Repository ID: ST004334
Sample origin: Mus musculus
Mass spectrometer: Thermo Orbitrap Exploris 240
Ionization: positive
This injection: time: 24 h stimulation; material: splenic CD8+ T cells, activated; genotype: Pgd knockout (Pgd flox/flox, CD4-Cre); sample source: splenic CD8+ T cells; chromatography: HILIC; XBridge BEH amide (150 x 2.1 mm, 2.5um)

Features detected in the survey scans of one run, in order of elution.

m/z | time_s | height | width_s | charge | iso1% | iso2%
177.112 | 1030 | 1.2e5 | 60 | - | - | -
289.053 | 1030 | 6.0e4 | 24 | - | - | -
197.127 | 1030 | 5.0e4 | 52 | - | - | -
191.102 | 1030 | 4.3e4 | 15 | - | - | -
123.055 | 1030 | 4.0e4 | 67 | - | - | -
206.139 | 1030 | 3.5e4 | 61 | - | - | -
293.218 | 1030 | 3.3e4 | 9 | - | - | -
192.138 | 1030 | 3.2e4 | 60 | - | - | -
315.200 | 1030 | 3.1e4 | 8 | - | - | -
175.127 | 1032 | 8.8e4 | 30 | - | - | -
129.102 | 1033 | 8.0e4 | 15 | - | - | -
432.280 | 1033 | 7.4e4 | 135 | - | - | -
257.179 | 1034 | 9.9e4 | 60 | 1 | 10 | -
304.175 | 1034 | 5.0e4 | 63 | - | - | -
420.332 | 1037 | 4.4e4 | 58 | - | - | -
227.659 | 1038 | 8.4e4 | 22 | - | - | -
133.105 | 1038 | 4.2e4 | 67 | - | - | -
388.254 | 1041 | 2.1e5 | 158 | - | - | -
345.231 | 1041 | 9.8e4 | 122 | - | - | -
288.253 | 1041 | 5.1e4 | 60 | - | - | -
149.013 | 1041 | 3.9e4 | 58 | - | - | -
310.168 | 1041 | 3.4e4 | 129 | - | - | -
237.196 | 1048 | 5.5e4 | 55 | - | - | -
506.278 | 1048 | 4.4e4 | 134 | - | - | -
252.939 | 1050 | 4.1e4 | 63 | - | - | -
240.152 | 1051 | 3.3e5 | 135 | - | - | -
195.117 | 1051 | 4.5e4 | 42 | - | - | -
156.079 | 1051 | 3.3e4 | 4 | - | - | -
139.123 | 1054 | 3.8e5 | 18 | - | - | -
202.180 | 1054 | 5.6e4 | 63 | - | - | -
158.154 | 1054 | 4.7e4 | 67 | - | - | -
219.899 | 1054 | 3.8e4 | 50 | - | - | -
146.980 | 1055 | 2.8e5 | 45 | - | - | -
233.915 | 1055 | 2.2e5 | 34 | 1 | 7 | -
123.964 | 1055 | 5.7e4 | 39 | - | - | -
382.200 | 1055 | 5.6e4 | 62 | 1 | 23 | -
221.897 | 1055 | 3.3e4 | 56 | - | - | -
300.645 | 1055 | 3.2e4 | 60 | - | - | -
189.135 | 1057 | 4.8e5 | 13 | 1 | 6 | -
121.966 | 1057 | 1.5e5 | 38 | - | - | -
250.941 | 1057 | 4.2e4 | 67 | - | - | -
237.911 | 1057 | 3.8e4 | 34 | - | - | -
436.342 | 1058 | 4.0e4 | 56 | 1 | 32 | -
144.982 | 1060 | 6.1e5 | 55 | - | - | -
235.913 | 1060 | 1.8e5 | 37 | - | - | -
130.966 | 1060 | 8.9e4 | 120 | - | - | -
195.118 | 1061 | 4.4e4 | 17 | - | - | -
178.086 | 1061 | 4.3e4 | 36 | - | - | -
300.891 | 1063 | 3.8e4 | 96 | - | - | -
195.117 | 1064 | 4.8e4 | 30 | - | - | -
132.965 | 1067 | 3.8e4 | 95 | - | - | -
175.114 | 1077 | 3.6e4 | 22 | - | - | -
161.128 | 1078 | 1.7e5 | 14 | - | - | -
195.117 | 1085 | 4.1e4 | 44 | - | - | -
195.118 | 1096 | 3.5e4 | 23 | - | - | -
132.102 | 1105 | 4.4e5 | 52 | - | - | -
240.152 | 1112 | 2.5e5 | 36 | - | - | -
239.002 | 1118 | 2.3e5 | 51 | - | - | -
175.144 | 1132 | 2.2e5 | 24 | 1 | 6 | -
176.961 | 1138 | 2.2e5 | 61 | - | - | -
239.002 | 1139 | 2.6e5 | 18 | - | - | -
246.181 | 1139 | 2.1e5 | 15 | 1 | 7 | -
189.058 | 1139 | 1.4e5 | 56 | - | - | -
132.102 | 1141 | 3.8e5 | 7 | - | - | -
222.108 | 1141 | 1.1e5 | 13 | - | - | -
202.078 | 1143 | 5.1e5 | 13 | - | - | -
151.097 | 1145 | 6.5e5 | 48 | - | - | -
176.961 | 1150 | 2.4e5 | 11 | - | - | -
202.078 | 1163 | 5.0e5 | 13 | - | - | -
176.961 | 1171 | 2.7e5 | 20 | - | - | -
179.128 | 1171 | 3.7e4 | 26 | - | - | -
357.249 | 1173 | 5.7e4 | 26 | 1 | 17 | -
202.078 | 1180 | 5.1e5 | 17 | - | - | -
199.009 | 1187 | 5.6e5 | 63 | - | - | -
223.045 | 1187 | 3.5e5 | 17 | - | - | -
176.962 | 1187 | 2.8e5 | 17 | - | - | -
